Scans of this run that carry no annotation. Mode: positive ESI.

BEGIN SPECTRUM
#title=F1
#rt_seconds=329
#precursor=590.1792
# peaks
175.0377/9
211.0761/8
229.0864/25
248.0603/7
257.0653/24
266.0712/58
275.0755/21
285.0435/8
303.0555/18
362.1032/24
371.1058/80
372.1107/10
380.1092/26
383.1158/4
476.1407/100
477.1457/25
485.1409/5
496.6524/7
END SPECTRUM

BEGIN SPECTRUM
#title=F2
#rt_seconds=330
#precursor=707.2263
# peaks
211.0800/2
251.0687/100
252.0692/18
253.0728/2
266.0727/2
269.0793/40
270.0821/7
275.0752/2
292.0940/2
371.1051/4
380.1076/2
476.1407/10
477.1468/5
479.1442/19
480.1478/6
END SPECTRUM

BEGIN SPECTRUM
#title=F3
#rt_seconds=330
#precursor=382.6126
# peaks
105.0294/15
155.0336/14
211.0732/15
229.0882/16
257.0668/54
266.0721/60
267.0704/13
269.9998/19
275.0805/18
285.0477/21
328.2464/13
362.1023/14
362.7790/19
369.6944/14
371.1038/100
380.1196/69
381.0131/15
381.0965/13
END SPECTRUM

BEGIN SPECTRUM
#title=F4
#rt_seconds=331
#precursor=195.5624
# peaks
116.9706/6
126.0418/7
135.0446/13
147.1234/7
152.0307/8
156.0360/6
161.0382/37
163.9125/6
164.0395/6
170.0418/100
170.2139/7
173.0412/5
174.9744/32
179.0457/24
182.0588/12
184.0584/8
191.0554/10
193.0571/52
END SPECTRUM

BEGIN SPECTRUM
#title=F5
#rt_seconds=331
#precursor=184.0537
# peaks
106.9426/16
114.1180/16
123.1195/16
129.0751/18
133.0443/17
141.0219/21
141.9577/18
142.9850/41
144.1429/21
144.9925/17
145.0634/18
159.9706/88
161.0360/38
170.0419/100
172.9663/15
173.0515/15
179.0479/93
182.0503/87
END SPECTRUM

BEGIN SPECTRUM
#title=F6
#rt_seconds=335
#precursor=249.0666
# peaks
83.0209/26
163.0029/18
167.9121/18
175.0280/21
189.1320/26
192.9798/21
211.0251/18
216.0968/23
217.0746/28
219.0389/29
221.1612/23
225.0826/26
226.0544/22
227.9463/21
230.0288/35
238.0598/100
245.9557/18
246.0549/21
END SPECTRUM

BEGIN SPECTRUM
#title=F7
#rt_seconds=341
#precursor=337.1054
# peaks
99.9903/9
134.9478/8
169.9783/7
179.0620/6
190.0778/9
246.1222/11
263.1333/6
272.8889/7
297.0619/6
299.9067/6
299.9265/6
305.0798/8
315.0848/10
326.1562/7
328.9268/6
330.8863/7
335.0841/7
337.1049/100
END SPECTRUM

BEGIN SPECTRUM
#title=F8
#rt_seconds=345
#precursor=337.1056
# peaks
158.0345/10
253.1180/6
269.1136/8
284.9456/6
288.8981/7
290.8955/9
291.9174/8
294.9087/14
296.0859/13
304.0650/6
305.0881/23
308.9138/6
310.0841/7
312.9363/16
313.9303/7
319.0152/8
335.2714/6
337.1039/100
END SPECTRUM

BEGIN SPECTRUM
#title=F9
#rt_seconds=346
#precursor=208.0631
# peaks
87.0808/12
141.0688/13
157.1781/20
158.0238/16
170.0244/26
173.8993/13
176.0415/23
184.9619/21
185.0472/60
185.2084/17
187.0300/13
188.0544/15
190.0443/13
194.0536/100
197.0501/13
199.0631/21
200.0447/17
208.0635/89
END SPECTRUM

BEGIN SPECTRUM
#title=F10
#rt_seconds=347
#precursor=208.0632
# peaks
84.9589/9
128.9510/7
143.9962/28
147.0204/8
162.0397/6
163.0499/7
163.9617/9
169.0353/7
176.0396/30
181.0705/7
185.0472/100
190.0474/8
194.0250/6
194.0556/68
196.2096/6
196.9685/10
198.0421/8
208.0645/20
END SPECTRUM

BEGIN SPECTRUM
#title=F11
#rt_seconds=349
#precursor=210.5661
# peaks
75.0433/13
83.0214/11
90.9692/12
142.9830/24
143.9948/12
162.9680/11
183.0788/11
185.0505/100
186.9270/12
188.1788/13
194.0326/16
194.0539/68
197.0567/69
197.2248/11
199.0577/24
206.1937/19
207.0567/15
208.0641/99
END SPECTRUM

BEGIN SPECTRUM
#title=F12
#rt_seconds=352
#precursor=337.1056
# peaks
134.9981/8
160.0092/6
175.0254/7
195.0468/10
212.0250/6
234.9006/7
259.0963/10
269.9164/6
271.2085/6
274.0665/6
276.9188/7
286.9109/5
287.8877/7
310.0776/6
325.1033/9
326.9177/6
335.1615/12
337.1023/100
END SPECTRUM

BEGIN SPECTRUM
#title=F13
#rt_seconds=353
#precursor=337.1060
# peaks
121.0295/5
155.0523/10
185.0253/5
187.0268/8
201.0112/5
212.9152/6
213.9133/6
243.0508/6
273.0704/5
291.0587/5
294.9338/8
297.8944/7
306.1002/7
308.1156/11
312.3678/8
319.2326/5
325.1002/9
337.1060/100
END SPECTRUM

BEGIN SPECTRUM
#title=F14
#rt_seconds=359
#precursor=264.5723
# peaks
147.0776/21
195.0045/25
198.8970/20
212.0126/25
212.9595/21
217.0242/39
217.9158/25
219.0838/44
220.9670/25
226.0334/100
234.0432/54
235.0383/66
237.0677/35
239.9361/20
244.0303/54
251.0712/21
252.0399/28
253.0639/51
END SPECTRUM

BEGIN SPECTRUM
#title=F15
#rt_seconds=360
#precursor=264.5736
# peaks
132.0491/13
159.0278/19
165.0545/25
195.0592/16
195.9424/17
202.0232/18
203.0302/21
217.0254/30
225.0374/14
226.0306/100
226.2503/17
233.0989/15
233.7405/14
234.0325/17
238.0052/17
241.0486/17
244.0310/14
262.0691/16
END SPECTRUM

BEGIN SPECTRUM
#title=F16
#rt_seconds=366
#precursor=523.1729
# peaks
259.0967/3
265.0834/100
266.0873/13
267.0917/3
281.0799/16
282.0851/4
296.0800/2
299.0890/6
END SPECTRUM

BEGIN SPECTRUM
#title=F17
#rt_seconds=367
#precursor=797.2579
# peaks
259.0964/2
281.0796/100
282.0828/16
296.0829/3
299.0902/27
300.0940/4
407.1175/2
416.1224/8
417.1269/2
425.1266/3
536.1599/7
536.6651/6
537.1619/2
539.1680/30
540.1710/10
END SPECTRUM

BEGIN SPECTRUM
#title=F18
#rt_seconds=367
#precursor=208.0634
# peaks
97.9908/7
128.0620/8
131.0868/7
143.9980/9
151.0286/7
158.0335/8
162.0427/10
167.0362/33
172.9656/8
176.0416/100
176.2207/8
184.9679/7
185.0066/8
185.0467/75
188.0562/8
194.0527/30
198.0655/9
208.0617/11
END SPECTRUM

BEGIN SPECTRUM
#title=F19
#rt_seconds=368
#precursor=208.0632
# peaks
84.9592/20
143.9962/34
153.0537/15
155.0844/15
157.0540/12
158.0382/16
166.2011/12
167.0327/23
175.0237/25
176.0431/100
185.0480/85
185.2138/15
192.0205/12
194.0469/31
198.0760/14
199.0574/17
200.0502/19
208.0639/14
END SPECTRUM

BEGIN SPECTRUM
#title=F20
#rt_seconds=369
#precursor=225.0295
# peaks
125.0980/8
126.0086/15
138.0321/14
140.9907/11
141.0146/100
146.0267/18
159.9688/10
178.0080/10
184.9742/10
193.0242/9
202.0111/26
203.0137/21
211.0182/83
212.0169/19
214.0200/27
219.0801/12
223.0224/10
225.0314/21
END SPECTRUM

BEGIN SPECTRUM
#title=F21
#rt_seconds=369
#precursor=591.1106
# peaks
217.1176/2
233.0840/3
267.1654/3
277.1396/6
281.0795/19
299.0833/5
306.6740/5
333.0241/100
334.0239/15
335.0149/19
336.0277/5
337.1096/9
388.0106/2
461.0517/2
484.8862/2
530.7736/3
537.5647/3
573.4236/3
END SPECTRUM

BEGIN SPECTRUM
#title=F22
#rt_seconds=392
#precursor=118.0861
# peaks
117.5704/7
117.9616/5
118.0858/100
118.1193/6
END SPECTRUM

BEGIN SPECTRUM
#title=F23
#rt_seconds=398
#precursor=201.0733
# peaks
93.9757/11
108.0885/11
147.0771/11
148.0431/25
156.9635/12
158.9719/23
160.0528/12
169.0542/12
173.0493/13
176.9771/65
178.0612/100
179.0560/12
183.0977/16
187.0637/77
190.0565/13
192.0345/14
199.0483/13
201.0697/15
END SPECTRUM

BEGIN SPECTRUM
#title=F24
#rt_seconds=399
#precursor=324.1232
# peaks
178.8812/7
217.7847/7
245.1161/11
251.0287/7
253.0871/8
268.0604/9
269.8318/7
271.0985/8
281.0750/11
282.1013/44
291.1071/92
294.0779/43
294.1264/11
295.0854/10
302.9995/7
308.0917/7
317.1031/10
324.1266/100
END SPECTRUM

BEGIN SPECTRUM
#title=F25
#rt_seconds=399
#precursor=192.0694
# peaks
95.0896/5
135.0422/10
156.0443/9
160.0497/8
162.0366/5
168.0417/7
177.9987/7
178.0584/100
185.0935/8
186.9346/5
187.0394/6
187.0632/52
190.0143/5
190.0664/33
192.0665/11
END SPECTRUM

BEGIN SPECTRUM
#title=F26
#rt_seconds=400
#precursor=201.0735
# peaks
115.9657/6
128.9489/9
129.9862/6
147.1164/6
151.0401/9
158.9603/13
169.0520/8
172.0624/6
176.9818/19
178.0575/100
178.1937/6
178.9602/6
179.0654/5
184.9574/6
187.0634/30
188.0526/6
189.0440/7
201.0704/14
END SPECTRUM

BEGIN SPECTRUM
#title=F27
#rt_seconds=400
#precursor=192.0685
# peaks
140.0304/21
146.0233/12
150.0232/12
151.0312/16
155.0451/15
158.0766/17
168.0930/21
169.0499/21
170.0237/19
171.0378/18
178.0551/100
179.0479/14
179.7860/15
181.1731/14
187.0612/85
188.9687/12
189.0528/14
189.7715/14
END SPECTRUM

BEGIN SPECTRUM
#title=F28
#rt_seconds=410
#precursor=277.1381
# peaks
88.0724/5
97.0298/5
109.1007/5
119.0115/5
131.0047/10
149.0165/5
152.9324/5
156.0363/21
196.9030/5
229.9962/16
234.9503/11
240.0989/10
247.9918/7
253.0981/7
257.9751/6
264.9200/5
267.1380/8
277.1389/100
END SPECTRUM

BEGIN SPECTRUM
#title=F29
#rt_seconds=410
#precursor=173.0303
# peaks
120.9787/7
122.0188/5
129.0713/9
131.9997/7
150.0147/100
151.0202/11
151.9406/5
155.1092/8
156.9631/8
170.0405/9
END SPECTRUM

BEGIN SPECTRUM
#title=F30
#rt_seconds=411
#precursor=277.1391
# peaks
81.0687/3
93.0718/2
107.0847/3
119.0912/3
122.9070/3
127.0380/3
131.0031/4
149.0122/12
156.0377/35
167.0253/4
195.0145/4
203.0169/3
217.0388/3
229.9931/3
233.0318/3
252.9584/3
257.9645/2
277.1390/100
END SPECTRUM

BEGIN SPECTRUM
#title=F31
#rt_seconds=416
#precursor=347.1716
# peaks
81.0691/9
84.9584/6
99.1192/5
109.0278/8
143.0887/6
189.0663/5
209.0320/7
217.0344/7
229.0827/18
230.9393/6
258.8577/5
282.0561/8
297.1695/8
301.0869/6
306.2608/6
312.9038/6
324.0543/6
347.1747/100
END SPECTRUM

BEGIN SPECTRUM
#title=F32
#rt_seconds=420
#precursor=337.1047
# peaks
123.1114/11
145.0286/9
152.9191/8
155.0337/10
234.1637/16
240.0056/11
240.2033/9
272.8743/9
294.9272/8
297.0164/10
305.9310/8
308.8714/12
309.9121/10
310.8935/8
317.9362/9
330.9295/17
335.0169/11
337.1017/100
END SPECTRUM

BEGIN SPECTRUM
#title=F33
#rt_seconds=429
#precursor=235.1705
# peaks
99.9893/5
117.9973/8
140.9949/10
157.9273/8
171.1324/7
179.1130/17
180.0306/13
184.9746/10
194.9611/4
201.9982/8
206.9540/6
206.9763/4
208.9666/6
209.0304/4
212.0152/11
228.9637/15
231.0862/8
235.1726/100
END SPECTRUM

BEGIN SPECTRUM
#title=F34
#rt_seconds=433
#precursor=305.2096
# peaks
123.0443/9
160.8110/9
213.0812/9
237.0302/8
239.0164/9
252.9132/10
256.0567/11
261.1367/12
263.9187/10
267.9001/9
269.9180/11
271.0923/9
271.9165/10
281.0852/22
281.9201/9
290.0824/24
301.0298/9
305.2065/100
END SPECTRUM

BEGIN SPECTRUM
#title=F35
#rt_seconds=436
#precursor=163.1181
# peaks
106.0643/4
119.0003/3
120.0794/6
121.0880/10
134.0945/3
135.1002/3
139.0455/4
139.9863/4
141.0855/32
142.0854/4
147.9790/5
148.0738/4
149.0354/3
149.1010/7
149.1213/14
163.1177/100
END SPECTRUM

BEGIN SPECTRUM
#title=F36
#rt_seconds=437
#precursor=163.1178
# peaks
107.0705/4
119.0531/5
120.0445/7
121.0906/3
132.0498/5
133.9766/4
134.0991/9
135.1160/4
141.0847/8
143.9865/6
148.0693/3
149.1019/8
149.1193/9
152.0310/4
163.1181/100
END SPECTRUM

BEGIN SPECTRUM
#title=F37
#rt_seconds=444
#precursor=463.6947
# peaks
84.0429/43
85.0533/14
130.0495/48
183.0033/12
196.0560/12
252.0984/15
264.2541/11
285.1019/44
324.0605/12
335.2573/51
336.2630/23
341.9118/11
383.8282/11
418.2112/13
442.5322/12
444.1955/15
459.2258/14
463.6926/100
END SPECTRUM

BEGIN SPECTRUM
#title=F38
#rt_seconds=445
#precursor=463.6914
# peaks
84.0459/26
109.1010/26
119.0852/19
130.0500/36
177.0316/24
218.0467/19
229.0553/19
252.1019/33
324.1181/19
335.2461/28
335.2601/34
360.8673/19
384.1757/22
420.9967/24
447.6657/18
448.1908/28
460.2622/20
463.6911/100
END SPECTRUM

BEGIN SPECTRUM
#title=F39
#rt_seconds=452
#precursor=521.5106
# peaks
104.0910/17
104.1077/60
168.0105/17
184.0736/100
258.1138/28
313.7109/20
363.8035/23
367.1804/25
371.9644/20
390.8468/19
410.8564/22
416.8156/23
429.1198/16
438.8454/17
442.8747/18
507.4872/26
508.0002/20
514.6277/17
END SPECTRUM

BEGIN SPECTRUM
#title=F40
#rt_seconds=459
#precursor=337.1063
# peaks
153.0555/12
194.9472/10
195.0519/16
214.9202/7
218.9395/7
222.9406/8
231.0988/14
259.9635/11
267.9160/8
269.9105/11
272.8826/6
296.0695/11
308.8988/10
328.9149/11
331.2156/7
331.8347/7
335.2469/9
337.1044/100
END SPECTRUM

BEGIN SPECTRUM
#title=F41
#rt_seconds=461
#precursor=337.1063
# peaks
91.0518/7
117.9984/7
202.9874/6
213.1271/6
236.0528/9
254.8733/6
288.0189/9
290.1662/9
290.8953/8
297.9074/6
305.9251/8
306.1017/6
306.6842/6
308.6729/6
308.9062/16
310.8485/8
335.1457/7
337.1033/100
END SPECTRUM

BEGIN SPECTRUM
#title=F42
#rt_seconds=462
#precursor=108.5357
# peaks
98.1147/6
98.5131/100
98.6086/7
END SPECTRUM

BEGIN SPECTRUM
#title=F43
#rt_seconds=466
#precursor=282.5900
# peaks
165.0667/6
168.0404/7
177.0486/6
210.0691/11
225.0967/5
226.0964/5
247.0546/3
249.0049/5
256.9789/3
262.0775/28
262.2118/4
270.9140/6
271.0810/100
271.2791/5
272.0887/6
275.1507/7
280.0841/13
281.0807/11
END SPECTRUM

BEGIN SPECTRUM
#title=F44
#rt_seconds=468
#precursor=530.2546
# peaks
159.0482/6
161.0618/6
175.0381/7
177.0538/7
189.0558/100
190.0598/10
200.0482/5
203.0686/29
217.0850/14
229.0841/14
255.1041/11
269.1199/9
283.1356/28
363.0881/6
377.1051/9
485.1945/84
486.1945/35
487.2037/7
END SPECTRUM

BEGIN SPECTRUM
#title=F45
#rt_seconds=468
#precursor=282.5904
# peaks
150.1373/6
161.0642/6
167.0867/6
168.0453/9
181.0631/6
202.1896/7
212.9277/6
224.9011/6
229.0468/6
250.0564/9
251.0716/6
262.0768/51
262.7345/6
271.0802/100
272.0773/6
273.0862/6
280.0840/53
281.0853/12
END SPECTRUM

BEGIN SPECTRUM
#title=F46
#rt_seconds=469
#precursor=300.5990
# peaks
132.9302/6
189.0606/6
202.9459/7
210.0564/6
229.0821/7
237.1355/8
247.0366/7
247.0996/7
254.1372/7
261.0616/7
262.0780/23
270.9243/9
271.0811/37
279.0788/9
280.0859/31
283.1364/6
289.0900/100
298.0959/19
END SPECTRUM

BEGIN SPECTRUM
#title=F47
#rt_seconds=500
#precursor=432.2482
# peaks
89.0604/12
134.0339/12
174.9891/12
219.1787/15
221.1391/11
224.0754/18
247.0843/13
266.0660/12
309.7929/14
317.1805/15
332.9281/13
349.1201/13
351.8329/13
367.1713/17
378.9509/12
385.1978/34
410.1291/14
432.2470/100
END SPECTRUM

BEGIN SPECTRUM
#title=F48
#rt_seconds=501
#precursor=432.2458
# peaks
149.1376/8
232.0818/7
257.1044/7
264.9170/9
273.8519/9
286.8466/7
287.0793/7
296.8590/8
317.1785/6
331.1429/6
335.1818/10
355.9460/8
363.1525/7
367.1804/14
385.1900/8
405.0404/7
421.2285/16
432.2453/100
END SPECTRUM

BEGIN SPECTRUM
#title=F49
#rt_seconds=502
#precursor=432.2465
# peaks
201.0979/6
241.0400/7
247.0829/7
287.1207/14
293.1346/9
317.1778/7
326.8682/6
329.3760/6
331.1577/5
335.1678/8
349.1749/12
367.1744/9
368.1809/6
374.1976/6
385.1870/9
406.9229/6
415.8364/5
432.2483/100
END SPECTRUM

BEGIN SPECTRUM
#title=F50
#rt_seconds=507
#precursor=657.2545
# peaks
441.1412/4
441.1949/10
454.1645/5
467.1730/5
468.1774/5
469.1903/5
470.1978/4
482.1501/4
495.1743/4
496.1815/5
569.2413/6
570.2546/6
597.2360/54
598.2401/24
599.2328/10
629.2637/4
630.2678/4
657.2574/100
END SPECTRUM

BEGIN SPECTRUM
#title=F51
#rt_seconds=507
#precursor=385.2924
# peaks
186.0575/8
203.0190/7
276.8669/6
285.8242/7
298.0589/7
309.8987/7
323.2558/6
345.2363/7
348.8620/7
349.0718/8
360.2440/6
361.0835/8
363.7858/8
366.1174/9
366.1340/14
379.0729/10
383.3413/7
385.2948/100
END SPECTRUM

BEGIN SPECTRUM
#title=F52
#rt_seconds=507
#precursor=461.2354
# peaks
177.1632/8
180.0719/9
194.8124/8
202.1682/6
203.0578/8
218.0481/7
256.0123/8
263.0925/7
299.1202/35
322.1204/7
331.1233/9
333.0927/7
337.0614/8
406.9968/10
414.8413/8
458.3415/17
459.1519/11
461.2303/100
END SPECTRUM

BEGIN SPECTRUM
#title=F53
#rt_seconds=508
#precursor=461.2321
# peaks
121.0412/6
124.9917/6
192.9599/9
199.0687/6
235.0383/8
253.0962/10
263.1027/6
281.1075/20
290.0419/7
299.1134/22
322.1201/30
335.2607/16
362.7626/7
414.2818/7
417.0600/8
436.4718/6
458.3442/17
461.2320/100
END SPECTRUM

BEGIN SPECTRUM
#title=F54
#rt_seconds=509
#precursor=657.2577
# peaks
131.0576/18
375.3391/15
434.1380/19
441.2041/22
442.1942/32
467.1662/24
493.0382/17
497.1715/17
552.9357/20
569.2427/56
570.2516/30
571.2465/15
573.9882/15
597.2282/75
598.2526/33
599.2338/27
622.9448/16
657.2516/100
END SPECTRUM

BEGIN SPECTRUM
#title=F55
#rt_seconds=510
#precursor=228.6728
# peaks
127.0560/21
128.0596/20
154.1127/74
155.0871/26
157.0647/24
159.0449/47
160.0452/21
169.0596/20
175.0379/100
185.0609/47
186.0697/36
187.0744/25
199.0369/21
207.1445/78
208.0654/32
211.0752/21
213.0561/52
214.0666/59
END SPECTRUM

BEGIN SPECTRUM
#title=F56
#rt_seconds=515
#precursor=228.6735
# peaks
112.0524/28
126.0846/27
140.0677/28
140.1082/38
147.0320/28
154.1125/54
159.0446/34
175.0365/100
177.0363/30
185.0501/43
187.0369/41
187.0762/33
193.1232/67
201.0538/52
204.9713/30
207.1433/90
213.0592/80
214.0583/98
END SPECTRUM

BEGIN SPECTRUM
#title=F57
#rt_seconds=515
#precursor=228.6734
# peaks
115.0472/19
131.0486/26
140.1026/22
145.0611/52
153.8488/23
159.0299/21
159.0483/32
170.0760/29
175.0388/100
186.9588/36
193.1257/23
200.9485/23
207.1448/60
208.0345/23
208.0618/47
213.0544/86
214.0577/45
226.1585/25
END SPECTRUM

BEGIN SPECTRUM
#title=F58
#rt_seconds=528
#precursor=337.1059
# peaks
163.1492/10
175.1576/9
192.1095/12
195.0553/10
200.0473/14
200.0959/14
212.8658/8
241.1365/10
243.1084/10
279.0023/13
283.8940/9
292.9003/8
300.9027/11
307.3802/10
312.3815/9
314.2146/9
326.8486/10
337.1054/100
END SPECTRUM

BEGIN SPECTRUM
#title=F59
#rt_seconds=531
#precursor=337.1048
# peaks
121.1041/8
151.0957/6
203.1817/6
222.9354/8
252.9111/7
259.1176/8
261.8739/6
278.1301/8
302.1801/10
303.2475/8
308.9105/12
313.8888/8
314.1789/8
324.0091/8
329.8773/7
330.9254/6
332.0074/7
337.1031/100
END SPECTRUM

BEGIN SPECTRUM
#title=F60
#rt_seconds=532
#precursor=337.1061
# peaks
195.0533/9
229.0813/6
274.0273/14
283.1555/5
289.9026/6
290.9084/8
297.9331/6
300.9275/8
305.0928/7
308.9039/6
311.9139/10
312.9111/6
315.9373/8
326.9212/6
333.0844/9
335.1606/7
337.1025/100
END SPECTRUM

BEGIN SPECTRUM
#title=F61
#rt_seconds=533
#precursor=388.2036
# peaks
137.0974/14
214.0671/14
215.0155/18
233.0806/13
241.2166/100
243.0964/15
257.9711/12
279.0904/17
282.0780/13
297.1001/15
309.1314/13
323.0379/12
335.1908/14
337.8580/18
346.6909/13
358.0017/14
365.9590/22
388.1998/38
END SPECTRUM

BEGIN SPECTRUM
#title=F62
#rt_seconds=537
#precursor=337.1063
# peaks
124.9667/7
140.9853/9
155.9370/8
179.1074/8
189.0052/10
201.0423/7
209.0698/8
227.0475/8
229.0831/10
256.2415/8
260.9246/9
281.0515/8
288.0379/11
314.0934/8
315.8919/9
317.1717/14
335.1605/10
337.1062/100
END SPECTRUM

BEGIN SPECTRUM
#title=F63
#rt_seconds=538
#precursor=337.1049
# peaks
84.8691/10
97.1012/9
175.0636/9
207.0439/8
213.1275/13
254.8822/8
266.2065/14
290.9008/9
294.2564/8
303.1901/8
308.9101/19
315.0871/15
320.0963/9
324.3887/8
329.9561/11
332.9166/9
335.1489/8
337.1077/100
END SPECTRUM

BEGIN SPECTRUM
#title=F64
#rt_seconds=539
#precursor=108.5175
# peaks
87.0034/14
95.5110/12
98.4964/15
98.5124/100
106.3308/6
END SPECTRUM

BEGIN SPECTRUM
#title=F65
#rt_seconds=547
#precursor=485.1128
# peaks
123.0783/50
229.0857/100
240.1149/63
290.9011/52
298.8629/61
307.9148/48
319.1055/54
324.8333/61
340.2935/54
383.3143/96
385.8326/54
392.8355/54
410.8385/70
420.4698/81
432.9366/59
438.8921/63
451.3596/50
455.8251/54
END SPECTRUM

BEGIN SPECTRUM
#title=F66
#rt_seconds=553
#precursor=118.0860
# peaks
114.0214/6
118.0868/100
END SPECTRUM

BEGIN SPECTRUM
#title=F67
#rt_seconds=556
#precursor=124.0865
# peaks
116.9760/4
124.0865/100
END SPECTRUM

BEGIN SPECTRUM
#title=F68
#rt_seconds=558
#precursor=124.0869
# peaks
84.9592/21
124.0865/100
END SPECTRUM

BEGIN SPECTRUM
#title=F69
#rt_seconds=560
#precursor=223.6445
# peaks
83.0864/17
95.0844/9
97.0991/12
131.0016/39
134.9447/16
149.0108/35
160.9694/9
166.9929/10
167.0232/47
181.1086/10
184.9655/14
194.1230/14
199.9999/10
200.0559/12
203.0967/17
203.1319/69
205.0691/13
212.1349/100
END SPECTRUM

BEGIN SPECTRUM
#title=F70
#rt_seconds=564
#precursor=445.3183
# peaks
143.0877/8
187.0974/26
198.0037/6
241.2170/100
242.2179/10
245.1366/24
269.9129/6
274.8896/7
309.1213/8
314.1238/8
351.3947/8
403.1922/8
409.1576/7
417.0437/8
424.8162/9
427.3015/15
430.8556/8
443.2369/8
END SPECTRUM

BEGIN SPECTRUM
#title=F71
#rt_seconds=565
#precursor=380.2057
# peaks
93.0715/5
97.0279/3
109.0643/4
166.0270/4
215.0698/6
257.0836/14
258.0759/4
272.8972/3
281.1118/12
292.0946/4
298.1081/4
299.1181/35
300.1188/8
304.1101/4
313.1510/12
335.1978/6
339.8649/4
380.2065/100
END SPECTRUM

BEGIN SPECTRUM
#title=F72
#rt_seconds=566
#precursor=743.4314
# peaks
96.0774/2
133.0619/3
133.1027/3
243.0860/2
299.1172/3
372.9858/2
380.1985/2
396.7999/2
418.5013/2
465.2106/2
517.7715/2
519.2878/5
520.3022/3
543.3908/3
557.7435/3
571.9456/2
740.4221/3
743.4337/100
END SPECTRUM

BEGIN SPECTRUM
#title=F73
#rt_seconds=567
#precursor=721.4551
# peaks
123.1249/10
133.0348/9
147.1153/12
171.1141/15
189.1289/10
207.1397/19
281.1758/80
335.2585/82
336.2594/18
337.2849/9
541.3916/100
541.9186/9
542.3945/34
552.8141/10
559.3402/12
559.4095/40
560.4078/12
561.4104/8
END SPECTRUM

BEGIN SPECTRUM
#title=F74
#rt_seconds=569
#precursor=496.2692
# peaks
85.0254/20
107.0831/14
199.1478/12
253.1076/13
274.8811/12
278.1758/15
311.0640/17
333.1722/34
335.1935/28
380.8557/13
389.9261/15
454.2256/17
454.7474/19
466.7359/16
487.2666/100
487.7714/75
488.2627/18
488.7766/16
END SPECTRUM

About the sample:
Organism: Citrus sinensis
MS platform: maXis 4G
Preparation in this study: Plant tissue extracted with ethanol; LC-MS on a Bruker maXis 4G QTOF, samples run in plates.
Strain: Parson Brown
Material: Leaf
Hlb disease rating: 2
Genotype: rootstock: Sour Orange
Health: Survivor
Title: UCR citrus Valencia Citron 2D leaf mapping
